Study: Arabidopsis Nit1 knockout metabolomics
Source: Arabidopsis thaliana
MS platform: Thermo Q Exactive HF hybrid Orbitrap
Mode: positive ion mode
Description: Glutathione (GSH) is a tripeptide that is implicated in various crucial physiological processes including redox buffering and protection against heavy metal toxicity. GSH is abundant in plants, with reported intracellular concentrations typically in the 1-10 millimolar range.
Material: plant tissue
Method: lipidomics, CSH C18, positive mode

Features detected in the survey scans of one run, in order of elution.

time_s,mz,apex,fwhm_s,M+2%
312,209.081,5.9e5,2,-
312,240.161,5.8e5,2,-
312,185.636,5.8e5,2,-
312,747.609,5.7e5,2,-
312,191.070,4.5e5,5,-
312,827.564,2.7e6,2,-
312,765.618,1.4e6,2,-
312,432.389,9.5e5,5,-
312,712.493,9.2e5,4,-
312,478.390,5.8e5,3,-
312,580.495,4.6e5,2,-
313,986.680,1.1e6,4,37
313,801.550,8.5e5,2,-
313,991.635,7.3e5,1,-
313,892.651,6.4e5,4,-
313,165.091,5.9e5,2,-
314,141.001,4.3e6,48,-
314,214.102,1.2e6,5,-
314,749.534,2.4e6,5,-
314,836.638,1.1e6,2,-
314,475.379,5.5e5,3,-
316,906.516,3.6e6,4,-
316,226.877,2.0e6,5,-
316,480.551,1.7e6,4,-
316,227.127,1.5e6,5,-
316,994.629,1.3e6,4,41
316,226.884,1.2e6,5,-
316,227.134,9.4e5,5,-
316,1008.645,4.9e5,3,48
316,826.596,9.3e5,5,-
316,279.153,5.2e5,7,-
317,214.106,5.7e5,41,-
318,953.617,3.3e6,3,18
318,771.517,1.7e6,2,-
318,484.452,8.5e5,3,-
318,171.149,4.6e5,15,-
318,193.143,4.5e5,3,-
318,948.663,2.4e6,3,17
318,704.523,3.5e6,2,14
318,392.288,2.1e6,26,-
318,714.507,2.0e6,5,-
318,575.505,1.7e6,3,-
318,695.464,1.7e6,3,-
318,673.481,1.6e6,2,-
318,814.560,1.3e6,2,-
318,953.531,1.0e6,3,36
318,794.568,9.3e5,3,-
318,712.493,9.2e5,7,-
318,699.498,8.9e5,2,-
318,697.481,7.7e5,2,-
318,693.448,6.9e5,2,-
318,721.479,6.6e5,3,-
318,671.465,6.4e5,2,-
318,744.601,5.7e5,2,-
318,747.609,5.5e5,7,-
318,903.565,5.5e5,10,-
318,436.343,5.4e5,9,-
318,585.451,4.8e5,2,-
318,573.488,4.7e5,3,-
318,160.076,4.2e5,3,-
318,603.535,4.2e5,2,-
319,812.617,4.6e6,3,21
319,690.508,4.0e6,4,-
319,606.510,2.2e6,4,6
319,680.599,2.0e6,5,14
319,580.494,1.4e6,3,-
319,688.492,1.2e6,6,-
319,800.655,9.7e5,4,27
319,745.593,9.1e5,10,-
319,769.489,5.4e5,4,-
319,889.512,3.7e6,3,38
319,905.580,3.0e6,3,-
319,887.567,2.6e6,3,20
319,758.570,2.5e6,3,-
319,751.534,2.5e6,6,-
319,756.554,2.4e6,4,-
319,746.575,1.9e6,3,-
319,185.631,1.8e6,3,-
319,324.217,1.8e6,11,-
319,601.519,1.2e6,3,-
319,185.637,1.1e6,3,-
319,888.631,1.1e6,2,-
319,765.618,9.3e5,4,-
319,185.882,8.2e5,3,-
319,816.649,5.7e5,4,-
319,820.584,5.4e5,3,-
319,185.887,4.6e5,2,-
319,611.465,4.3e5,3,-
321,789.550,3.7e6,3,15
321,214.080,1.4e6,12,-
321,786.505,5.4e5,4,-
321,188.055,5.4e5,11,-
322,301.141,2.1e6,8,-
322,406.794,9.6e5,3,-
322,445.368,9.3e5,5,-
322,812.581,7.3e5,4,-
322,478.390,6.9e5,6,-
322,413.267,5.6e5,7,-
323,236.168,1.8e6,25,-
323,484.452,1.1e6,3,-
323,815.566,1.7e6,4,14
323,551.504,1.1e6,3,-
324,611.556,3.5e6,4,13
324,567.421,7.8e5,3,-
324,664.604,8.0e5,8,-
324,423.399,7.2e5,4,-
324,659.537,6.2e5,2,-
324,669.559,6.1e5,4,-
324,629.566,2.4e6,3,-
324,810.609,2.1e6,4,-
324,615.499,1.3e6,4,-
324,660.559,1.1e6,3,16
324,538.520,9.4e5,3,-
325,773.532,1.4e6,3,16
325,522.598,1.2e6,3,-
326,788.626,3.4e6,3,15
326,489.395,9.1e5,3,-
326,626.573,7.8e5,3,-
326,772.077,6.0e5,3,-
326,760.207,4.8e5,4,-
326,190.149,3.4e6,4,-
326,190.394,2.5e6,4,-
326,190.399,1.5e6,4,-
326,814.643,1.0e6,7,-
326,184.074,8.3e5,4,-
327,760.968,4.5e5,4,-
328,755.568,8.4e5,2,-
328,337.274,4.5e6,3,-
328,593.515,4.3e6,3,18
328,577.520,1.9e6,4,-
328,193.145,1.3e6,3,-
328,193.151,8.3e5,3,-
328,801.627,8.2e5,4,-
328,304.213,7.0e5,4,-
328,508.546,6.5e5,3,-
328,193.396,6.2e5,2,-
328,263.237,5.9e5,3,-
328,411.363,5.5e5,2,-
328,756.555,1.4e6,4,-
328,793.523,1.2e6,3,-
328,610.541,4.8e5,4,-
329,247.167,4.8e5,8,-
330,1194.820,3.5e6,3,32
330,808.584,2.4e6,3,-
330,512.483,1.4e6,4,-
330,478.390,6.0e5,7,-
330,854.591,5.2e5,5,-
331,556.531,2.9e6,3,7
331,578.512,6.9e5,2,-
331,680.599,5.6e5,4,-
331,413.267,4.5e5,6,-
331,325.221,4.3e5,5,-
332,619.530,9.9e5,3,-
332,601.520,6.8e5,4,-
332,906.516,6.8e5,3,-
332,692.523,6.4e5,6,-
333,929.505,1.7e6,4,44
333,552.433,1.3e6,6,22
333,840.656,6.0e5,6,-
334,279.153,4.8e5,3,-
334,905.580,4.4e6,3,19
334,740.548,3.7e6,3,13
334,123.639,6.1e5,3,-
334,715.511,4.6e5,8,-
335,809.085,1.8e6,4,-
335,876.572,5.5e5,4,-
336,196.898,2.9e6,4,-
336,797.592,2.0e6,4,-
336,787.519,1.6e6,3,-
336,196.653,3.6e6,4,-
336,196.903,1.7e6,4,-
336,184.074,1.1e6,3,-
336,341.306,7.5e5,3,-
336,787.006,4.5e5,2,-
336,1190.890,4.5e5,2,-
336,304.213,4.8e5,6,-
337,816.576,4.3e6,4,12
337,824.556,5.2e5,4,-
337,780.555,4.4e5,3,-
337,163.133,1.8e6,45,-
338,902.649,1.4e6,3,-
338,740.521,1.3e6,3,-
338,146.064,4.4e5,5,-
339,131.163,1.8e6,27,-
339,834.600,1.1e6,4,-
339,998.289,8.5e5,3,88
339,834.221,5.7e5,7,-
339,765.549,4.4e5,3,-
339,838.558,4.3e5,7,-
339,610.185,1.2e6,3,33
340,619.530,8.3e5,3,6
340,800.656,4.0e6,4,18
340,414.374,1.6e6,3,-
340,664.604,1.1e6,4,19
341,611.556,2.1e6,5,11
341,629.567,1.8e6,4,12
341,805.612,1.4e6,4,16
341,669.559,1.1e6,4,15
341,302.145,5.8e5,7,-
342,214.102,1.4e6,30,-
342,324.217,1.6e6,16,-
342,478.390,8.5e5,15,-
342,242.121,7.0e5,34,-
342,929.618,6.6e5,3,-
342,281.165,6.4e5,35,-
342,900.670,4.6e5,3,-
343,829.581,2.6e6,3,15
343,913.510,1.0e6,3,39
343,824.626,1.0e6,4,-
343,766.653,9.0e5,6,-
343,350.255,8.1e5,34,-
343,550.448,6.4e5,3,-
343,890.520,6.1e5,2,-
343,905.580,5.0e5,4,-
343,906.583,4.7e5,3,-
344,812.693,1.4e6,5,17
344,151.076,1.3e6,5,-
345,805.590,4.8e5,3,-
345,767.632,1.6e6,4,19
345,815.636,1.1e6,5,13
345,887.567,9.0e5,8,-
345,811.673,8.5e5,5,-
345,547.346,8.5e5,3,-
345,796.585,5.1e5,3,-
346,200.074,7.3e5,34,-
347,532.440,3.8e6,5,6
347,850.639,1.6e6,6,-
347,828.657,1.6e6,6,22
347,919.559,8.8e5,3,30
347,758.570,8.5e5,4,-
347,901.549,5.9e5,4,-
347,186.135,5.0e5,4,-
347,540.536,2.4e6,3,8
347,800.617,2.0e6,4,15
347,791.566,1.6e6,3,21
347,760.586,1.2e6,3,17
347,515.413,1.2e6,4,-
347,624.642,6.1e5,3,-
347,996.715,6.1e5,2,-
347,769.488,5.9e5,4,13
347,838.633,4.7e5,3,-
347,1001.670,4.3e5,3,-
348,788.519,8.6e5,6,14
348,508.583,8.2e5,4,-
348,834.600,7.3e5,3,-
348,562.518,6.0e5,3,-
348,842.592,2.3e6,5,18
348,993.650,2.1e6,3,20
348,770.571,1.8e6,4,-
348,851.642,8.7e5,6,-
348,868.608,8.5e5,4,21
348,988.694,6.6e5,3,-
348,209.081,5.2e5,4,-
349,302.145,6.4e5,5,-
349,864.574,6.3e5,5,-
349,551.426,6.2e5,5,-
350,451.358,1.4e6,3,-
350,366.264,1.2e6,37,-
350,131.163,1.2e6,3,-
350,503.410,1.2e6,3,-
350,452.363,7.2e5,4,-
351,749.624,4.3e6,3,16
351,629.455,1.2e6,4,15
351,156.113,1.0e6,61,-
351,335.258,7.3e5,3,-
352,591.499,2.5e6,3,8
352,790.620,1.6e6,3,-
352,573.488,9.9e5,3,-
352,313.274,7.6e5,4,-
352,617.515,6.8e5,3,-
352,662.574,5.9e5,2,-
352,152.129,5.3e5,3,-
352,671.440,4.3e5,2,-
352,767.632,5.9e5,3,-
352,490.426,5.1e5,4,-
352,214.074,6.3e5,15,-
353,1165.008,5.2e5,3,-
353,778.591,3.3e6,3,13
353,508.582,2.7e6,4,9
353,473.400,9.9e5,5,-
353,753.549,8.4e5,4,-
353,748.594,7.6e5,3,-
353,731.492,7.0e5,4,16
353,166.116,4.3e5,3,-
354,165.865,9.8e5,3,-
354,166.111,6.6e5,3,-
354,1126.045,5.4e5,3,-
354,792.606,4.2e5,3,-
355,736.544,1.8e6,3,16
355,165.861,1.5e6,3,-
355,170.117,6.5e5,4,-
355,723.511,4.5e5,3,-
355,707.492,3.7e6,3,-
355,887.568,1.5e6,4,28
355,800.617,1.5e6,3,-
355,406.794,9.1e5,5,-
355,701.411,8.7e5,3,-
355,722.531,8.0e5,3,-
355,848.506,7.6e5,3,15
355,856.607,6.7e5,6,48
355,800.656,6.4e5,6,-
355,607.390,5.6e5,4,-
355,812.581,5.1e5,4,-
355,191.071,5.0e5,4,-
355,695.464,4.7e5,2,-
355,805.611,4.4e5,4,-
356,503.410,9.2e5,4,-
357,801.621,8.1e5,6,-
357,847.552,4.3e5,4,-
357,612.559,6.3e5,3,-
358,313.274,4.7e6,3,3
358,577.520,4.6e6,3,9
358,339.290,4.0e6,3,-
358,595.531,1.7e6,3,-
358,802.642,1.4e6,3,18
358,795.540,1.2e6,3,20
358,611.556,6.4e5,4,-
358,193.649,5.0e5,3,-
358,194.888,4.6e5,3,-
358,770.571,3.1e6,3,11
358,865.527,9.5e5,3,21
358,909.539,8.9e5,7,40
358,629.567,7.5e5,3,-
358,664.603,7.0e5,3,-
358,171.149,5.0e5,14,-
358,792.554,4.8e5,4,-
358,420.810,4.6e5,4,-
359,214.080,1.5e6,26,-
360,891.528,4.3e5,4,51
360,762.602,2.3e6,4,12
361,660.558,8.0e5,3,-
361,766.653,7.9e5,3,-
361,812.693,7.5e5,6,20
361,151.076,5.2e5,3,-
361,579.536,4.7e5,3,-
361,341.306,4.6e5,4,-
362,925.540,7.5e5,4,28
362,475.431,5.6e5,4,-
362,301.141,4.4e6,6,2
362,768.579,2.1e6,4,-
362,324.217,1.6e6,15,-
362,413.267,9.0e5,7,-
362,552.636,5.6e5,4,-
363,428.389,5.4e5,4,-
363,787.602,5.4e5,5,-
363,436.343,5.1e5,9,-
363,129.102,4.4e5,34,-
363,903.565,2.5e6,4,25
363,782.646,2.4e6,5,-
363,812.578,8.5e5,3,-
363,765.618,5.4e5,7,-
364,811.672,5.0e5,6,-
365,767.635,1.7e6,3,19
365,654.604,3.0e6,4,10
365,810.600,2.3e6,3,-
365,236.168,2.0e6,14,-
365,969.650,1.1e6,3,15
365,478.390,8.7e5,9,-
365,197.151,6.7e5,3,-
365,187.058,6.4e5,32,-
365,209.081,6.3e5,5,-
365,909.240,4.7e5,3,40
365,996.717,4.3e5,3,82
366,852.649,9.6e5,3,-
366,758.570,5.1e5,5,19
366,228.105,6.0e5,34,-
366,805.581,4.7e6,3,17
366,800.625,3.2e6,4,17
366,814.633,1.4e6,4,-
367,214.102,1.4e6,29,-
367,188.055,5.9e5,15,-
368,907.535,2.1e6,3,27
368,366.264,1.3e6,14,-
368,856.607,8.0e5,2,-
368,891.529,6.4e5,3,-
369,536.578,6.5e5,2,-
370,1072.309,5.3e5,2,-
370,878.523,4.3e5,4,-
371,223.632,3.9e6,6,-
371,980.648,3.4e6,7,-
371,223.389,3.3e6,6,-
371,223.639,2.3e6,6,-
371,994.665,2.1e6,6,39
371,953.603,6.5e5,3,-
371,1008.681,6.1e5,6,-
371,304.213,5.4e5,5,-
371,983.651,5.4e5,6,-
371,1010.685,5.1e5,3,-
371,862.745,4.7e5,4,-
371,886.246,5.5e5,4,-
371,834.532,5.4e5,5,-
372,861.781,5.4e5,3,-
372,927.096,5.2e5,3,-
372,1089.711,4.8e5,3,-
374,720.554,2.4e6,6,-
374,893.626,2.4e6,6,-
374,684.204,1.1e6,3,38
374,1009.685,7.1e5,2,-
374,751.551,6.8e5,3,-
374,568.428,6.3e5,4,-
